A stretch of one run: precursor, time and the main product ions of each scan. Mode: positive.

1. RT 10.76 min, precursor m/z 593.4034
strong (>30%): 593.4037 213.0762 310.3107
medium (5-30%): 481.2781 591.3865 533.3824 421.2546 311.3167 479.2548 149.0586 195.0675 309.3238 327.3367
weak (<5%): 167.0736 214.0835 139.0783 367.1372 422.2577

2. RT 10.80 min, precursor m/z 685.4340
strong (>30%): 308.1486 628.4547 685.4344 516.3313 262.1439
medium (5-30%): 309.1542 290.1422 280.1522 244.1323 234.1514 576.3422 629.4599 520.3701 514.3133 519.3654 626.4349 190.1584 251.0891

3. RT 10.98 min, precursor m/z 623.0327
strong (>30%): 540.0068 623.0317 477.9886 558.0164
medium (5-30%): 475.9912 393.9693 455.9890 541.0075 331.9543 415.9718 413.9775 457.9806 351.9594 353.9573 395.9669 478.9869 289.9422 311.9469

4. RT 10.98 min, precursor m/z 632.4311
strong (>30%): 632.4271 157.1235
medium (5-30%): 429.2782 234.0179 215.1617 216.1651 371.2454 487.3375 488.3209 295.1936 227.1366 471.4209 291.2184 250.0165 273.2047
weak (<5%): 463.6865 629.5923 322.2247

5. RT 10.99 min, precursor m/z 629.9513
strong (>30%): 157.1220 215.1638 158.1272
medium (5-30%): 295.1892 487.3156 371.2437 175.1298 261.1338 372.2435 545.3675 573.2819 355.0695 244.1630 318.1492 354.2268 559.5191 341.1790 585.4029

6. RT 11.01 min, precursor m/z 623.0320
strong (>30%): 540.0052 623.0314 477.9906 558.0178 393.9716
medium (5-30%): 475.9942 455.9865 331.9548 415.9726 413.9788 351.9599 541.0115 269.9360 457.9834 559.0209 395.9680 289.9448 329.9583

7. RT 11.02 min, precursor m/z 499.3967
strong (>30%): 499.3988
medium (5-30%): 455.2152 184.0749 165.0941 228.1411 187.1438 234.0184 124.0824 181.1609 208.0406
weak (<5%): 464.2826 133.9741

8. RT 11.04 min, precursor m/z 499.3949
strong (>30%): 499.3925
medium (5-30%): 497.3416 130.0524 441.2040 238.1550 287.1191 318.9980 418.9916 164.9971 176.0624

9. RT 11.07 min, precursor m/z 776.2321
strong (>30%): 355.0701 299.0616 359.0281 356.0703 223.0638
medium (5-30%): 371.0997 285.0119 300.0609 357.0688 301.0612 225.0454 167.0551 360.0307 361.0252 224.0639 429.0842 373.0984 281.0492

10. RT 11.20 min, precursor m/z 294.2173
strong (>30%): 249.1613 294.2165 247.1450
medium (5-30%): 125.0707 221.1651 137.0689 250.1617 191.1205 237.1255 193.1325 222.1739 134.0954 248.1447 172.0876 253.1289 212.1148 136.1077 180.1021

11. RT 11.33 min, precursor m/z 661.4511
strong (>30%): 661.4535
medium (5-30%): 157.1200 659.5027 215.1656
weak (<5%): 372.2473 490.3574 489.3545 313.1983 659.5748 273.2068 195.1043 495.2756 405.2164 158.1293 216.1667 206.1421 528.3601 351.1737

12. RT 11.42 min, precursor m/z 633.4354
strong (>30%): 633.4338
medium (5-30%): 521.3083 522.3127 523.3204 631.4543 631.5212 235.1381 585.5178 409.1805 573.5222 523.2844 204.0943 229.0509 198.0880 469.2410 631.2858 209.0694 189.1105

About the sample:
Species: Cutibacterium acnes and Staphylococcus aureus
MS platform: maXis
Study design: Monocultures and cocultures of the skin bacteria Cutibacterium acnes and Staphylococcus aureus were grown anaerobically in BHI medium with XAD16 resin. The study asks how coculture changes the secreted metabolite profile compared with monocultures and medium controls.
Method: C18 reversed phase, maXis Q-TOF, ESI positive
Extract: methanol-water (4:1)
Setting: anaerobic
Treatment: coculture
Medium: BHI with XAD16
Strain: KPA171202 and JE2
Material: culture XAD16 extract
Project: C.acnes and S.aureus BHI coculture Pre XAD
